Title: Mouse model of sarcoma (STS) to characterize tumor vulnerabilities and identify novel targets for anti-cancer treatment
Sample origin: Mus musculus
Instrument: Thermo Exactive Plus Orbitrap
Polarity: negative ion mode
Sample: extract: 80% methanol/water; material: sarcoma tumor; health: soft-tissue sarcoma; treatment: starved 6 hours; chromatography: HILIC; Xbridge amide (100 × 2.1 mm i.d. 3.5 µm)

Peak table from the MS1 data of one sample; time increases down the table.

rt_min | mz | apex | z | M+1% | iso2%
8.97 | 682.846 | 6.6e4 | - | - | -
8.97 | 822.760 | 6.6e4 | - | - | -
8.97 | 648.800 | 5.8e4 | - | - | -
8.97 | 496.955 | 5.7e4 | - | - | -
8.97 | 968.728 | 5.6e4 | - | - | -
8.97 | 888.745 | 5.5e4 | - | - | -
8.97 | 608.911 | 5.4e4 | - | - | -
8.97 | 868.795 | 5.3e4 | - | - | -
8.97 | 966.774 | 5.2e4 | - | - | -
8.97 | 828.858 | 5.2e4 | - | - | -
8.97 | 662.830 | 5.2e4 | - | - | -
8.97 | 871.748 | 4.6e4 | - | - | -
8.97 | 239.998 | 4.5e4 | - | - | -
8.97 | 137.227 | 2.7e4 | - | - | -
8.99 | 736.801 | 3.1e5 | 1 | 76 | 40
8.99 | 846.833 | 2.3e5 | 1 | 27 | -
8.99 | 983.750 | 2.3e5 | - | - | -
8.99 | 240.952 | 2.3e5 | - | - | -
8.99 | 728.883 | 1.9e5 | - | - | -
8.99 | 944.812 | 1.7e5 | - | - | -
8.99 | 730.841 | 1.6e5 | - | - | -
8.99 | 932.757 | 1.5e5 | 1 | 76 | 52
8.99 | 672.797 | 1.3e5 | - | - | -
8.99 | 931.759 | 1.2e5 | - | - | -
8.99 | 584.866 | 1.1e5 | - | - | -
8.99 | 786.293 | 1.1e5 | 1 | 68 | -
8.99 | 961.782 | 9.5e4 | 1 | 78 | -
8.99 | 770.776 | 9.5e4 | - | - | -
8.99 | 258.964 | 9.4e4 | - | - | -
8.99 | 912.789 | 9.3e4 | 1 | 64 | -
8.99 | 862.804 | 8.9e4 | 1 | 72 | -
8.99 | 828.819 | 8.7e4 | - | - | -
8.99 | 688.314 | 8.2e4 | 1 | 65 | -
8.99 | 933.258 | 7.9e4 | 2 | 143 | -
8.99 | 953.225 | 7.7e4 | - | - | -
8.99 | 732.840 | 7.6e4 | - | - | -
8.99 | 724.787 | 7.4e4 | - | - | -
8.99 | 730.881 | 7.1e4 | - | - | -
8.99 | 804.818 | 6.7e4 | - | - | -
8.99 | 112.732 | 6.5e4 | - | - | -
8.99 | 924.836 | 5.8e4 | - | - | -
8.99 | 658.791 | 5.7e4 | - | - | -
8.99 | 860.724 | 4.8e4 | - | - | -
8.99 | 108.975 | 4.4e4 | - | - | -
8.99 | 802.781 | 4.4e4 | - | - | -
8.99 | 471.899 | 4.0e4 | - | - | -
8.99 | 863.763 | 3.6e4 | - | - | -
8.99 | 451.942 | 2.8e4 | - | - | -
8.99 | 366.961 | 2.3e4 | - | - | -
9.01 | 984.745 | 3.4e5 | 1 | 23 | -
9.01 | 735.803 | 3.2e5 | - | - | -
9.01 | 632.862 | 3.0e5 | 1 | 20 | 31
9.01 | 552.876 | 2.9e5 | 1 | 18 | -
9.01 | 704.842 | 2.5e5 | - | - | -
9.01 | 952.725 | 1.8e5 | 1 | 80 | 43
9.01 | 833.780 | 1.7e5 | - | - | -
9.01 | 940.740 | 1.5e5 | - | - | -
9.01 | 737.303 | 1.2e5 | - | - | -
9.01 | 764.787 | 1.2e5 | - | - | -
9.01 | 736.304 | 9.9e4 | - | - | -
9.01 | 911.791 | 9.2e4 | - | - | -
9.01 | 665.808 | 9.0e4 | - | - | -
9.01 | 785.294 | 8.1e4 | - | - | -
9.01 | 960.780 | 7.7e4 | - | - | -
9.01 | 352.916 | 7.7e4 | - | - | -
9.01 | 352.974 | 7.7e4 | - | - | -
9.01 | 667.806 | 6.6e4 | - | - | -
9.01 | 966.731 | 6.3e4 | - | - | -
9.01 | 202.939 | 6.2e4 | - | - | -
9.01 | 830.818 | 5.5e4 | - | - | -
9.01 | 745.783 | 5.2e4 | - | - | -
9.01 | 814.810 | 5.2e4 | - | - | -
9.01 | 398.893 | 4.9e4 | - | - | -
9.01 | 496.870 | 4.3e4 | - | - | -
9.01 | 875.717 | 3.2e4 | - | - | -
9.03 | 352.968 | 2.0e5 | - | - | -
9.03 | 805.758 | 1.9e5 | 1 | 75 | -
9.03 | 855.746 | 1.8e5 | - | - | -
9.03 | 256.947 | 1.8e5 | - | - | -
9.03 | 607.867 | 1.3e5 | - | - | -
9.03 | 534.922 | 1.3e5 | - | - | -
9.03 | 951.728 | 1.1e5 | - | - | -
9.03 | 632.903 | 1.0e5 | - | - | -
9.03 | 687.317 | 6.6e4 | - | - | -
9.03 | 586.865 | 6.1e4 | - | - | -
9.03 | 883.272 | 5.5e4 | - | - | -
9.03 | 637.825 | 4.5e4 | - | - | -
9.03 | 928.795 | 4.3e4 | - | - | -
9.05 | 768.819 | 1.5e5 | - | - | -
9.05 | 853.749 | 1.5e5 | - | - | -
9.05 | 804.759 | 1.5e5 | - | - | -
9.05 | 904.237 | 1.2e5 | 1 | 63 | -
9.05 | 902.738 | 1.2e5 | 2 | 55 | -
9.05 | 314.931 | 1.1e5 | - | - | -
9.05 | 706.840 | 1.0e5 | - | - | -
9.05 | 868.755 | 8.7e4 | - | - | -
9.05 | 844.758 | 7.3e4 | 1 | 61 | 75
9.05 | 806.259 | 7.1e4 | - | - | -
9.05 | 805.261 | 6.8e4 | - | - | -
9.05 | 942.734 | 6.6e4 | - | - | -
9.05 | 814.773 | 5.9e4 | - | - | -
9.05 | 196.945 | 5.0e4 | - | - | -
9.05 | 592.934 | 4.5e4 | - | - | -
9.05 | 944.736 | 4.5e4 | - | - | -
9.05 | 902.796 | 4.5e4 | - | - | -
9.05 | 397.981 | 4.5e4 | - | - | -
9.05 | 610.861 | 2.3e4 | - | - | -
9.06 | 354.925 | 2.8e5 | - | - | -
9.06 | 156.969 | 1.5e5 | - | - | -
9.06 | 157.011 | 1.3e5 | - | - | -
9.06 | 528.831 | 1.1e5 | - | - | -
9.06 | 714.798 | 1.0e5 | - | - | -
9.06 | 666.807 | 1.0e5 | - | - | -
9.06 | 757.768 | 8.9e4 | - | - | -
9.06 | 746.779 | 7.8e4 | 1 | 50 | -
9.06 | 870.753 | 7.4e4 | - | - | -
9.06 | 954.224 | 5.4e4 | 2 | 144 | -
9.06 | 554.876 | 5.2e4 | - | - | -
9.06 | 143.979 | 5.1e4 | - | - | -
9.06 | 156.949 | 5.0e4 | - | - | -
9.06 | 874.716 | 5.0e4 | - | - | -
9.06 | 495.959 | 4.2e4 | - | - | -
9.06 | 826.786 | 4.1e4 | - | - | -
9.08 | 922.704 | 1.3e5 | - | - | -
9.08 | 645.806 | 6.5e4 | - | - | -
9.08 | 227.202 | 3.3e4 | - | - | -
9.10 | 299.003 | 1.7e5 | - | - | -
9.10 | 296.919 | 1.2e5 | - | - | -
9.12 | 388.912 | 2.1e5 | - | - | -
9.12 | 726.749 | 1.9e5 | 1 | 31 | 52
9.12 | 824.726 | 1.9e5 | 1 | 30 | -
9.12 | 314.980 | 1.5e5 | - | - | -
9.12 | 332.878 | 1.4e5 | - | - | -
9.12 | 396.980 | 1.3e5 | - | - | -
9.12 | 924.702 | 1.1e5 | - | - | -
9.12 | 494.853 | 1.0e5 | - | - | -
9.12 | 137.996 | 9.4e4 | - | - | -
9.12 | 551.880 | 9.4e4 | - | - | -
9.12 | 396.876 | 9.1e4 | - | - | -
9.12 | 690.788 | 8.6e4 | - | - | -
9.12 | 476.841 | 8.5e4 | - | - | -
9.12 | 630.769 | 7.5e4 | - | - | -
9.12 | 159.973 | 7.4e4 | - | - | -
9.12 | 576.818 | 4.9e4 | - | - | -
9.12 | 843.761 | 4.7e4 | - | - | -
9.12 | 398.978 | 3.8e4 | - | - | -
9.12 | 647.804 | 3.2e4 | - | - | -
9.12 | 228.039 | 2.9e4 | - | - | -
9.12 | 608.837 | 2.9e4 | - | - | -
9.12 | 113.055 | 1.5e4 | - | - | -
9.14 | 546.823 | 3.7e5 | 1 | 10 | 58
9.14 | 628.772 | 1.5e5 | - | - | -
9.14 | 574.819 | 1.1e5 | - | - | -
9.14 | 590.814 | 1.0e5 | - | - | -
9.14 | 466.813 | 7.2e4 | - | - | -
9.14 | 566.850 | 6.6e4 | - | - | -
9.14 | 298.899 | 6.2e4 | - | - | -
9.14 | 468.924 | 5.3e4 | - | - | -
9.14 | 592.811 | 5.1e4 | - | - | -
9.14 | 264.961 | 4.1e4 | - | - | -
9.14 | 452.842 | 3.6e4 | - | - | -
9.14 | 390.912 | 3.4e4 | - | - | -
9.14 | 782.716 | 2.9e4 | - | - | -
9.16 | 530.792 | 1.8e5 | - | - | -
9.16 | 378.865 | 1.2e5 | - | - | -
9.16 | 492.837 | 1.1e5 | - | - | -
9.16 | 337.092 | 1.0e5 | - | - | -
9.16 | 370.947 | 8.1e4 | - | - | -
9.16 | 550.818 | 6.3e4 | - | - | -
9.16 | 387.973 | 6.3e4 | - | - | -
9.16 | 354.968 | 6.0e4 | - | - | -
9.16 | 187.002 | 5.0e4 | - | - | -
9.16 | 478.840 | 4.8e4 | - | - | -
9.16 | 368.836 | 4.5e4 | - | - | -
9.16 | 494.835 | 4.3e4 | - | - | -
9.16 | 384.996 | 4.2e4 | - | - | -
9.16 | 301.000 | 4.0e4 | - | - | -
9.16 | 380.863 | 4.0e4 | - | - | -
9.16 | 213.961 | 3.8e4 | - | - | -
9.16 | 256.992 | 3.2e4 | - | - | -
9.16 | 126.031 | 2.9e4 | - | - | -
9.16 | 368.897 | 2.2e4 | - | - | -
9.16 | 298.917 | 2.0e4 | - | - | -
9.16 | 686.737 | 2.0e4 | - | - | -
9.18 | 225.099 | 3.7e5 | 1 | 12 | -
9.18 | 239.115 | 3.2e5 | 1 | 12 | -
9.18 | 432.816 | 2.5e5 | - | - | -
9.18 | 196.926 | 2.3e5 | - | - | -
9.18 | 328.891 | 1.6e5 | - | - | -
9.18 | 160.949 | 1.4e5 | - | - | -
9.18 | 394.860 | 1.3e5 | - | - | -
9.18 | 252.039 | 1.2e5 | - | - | -
9.18 | 296.883 | 1.2e5 | - | - | -
9.18 | 336.837 | 1.1e5 | - | - | -
9.18 | 280.888 | 1.0e5 | - | - | -
9.18 | 289.995 | 9.7e4 | - | - | -
9.18 | 192.018 | 8.4e4 | - | - | -
9.18 | 290.935 | 8.2e4 | - | - | -
9.18 | 434.814 | 8.1e4 | - | - | -
9.18 | 426.868 | 7.9e4 | - | - | -
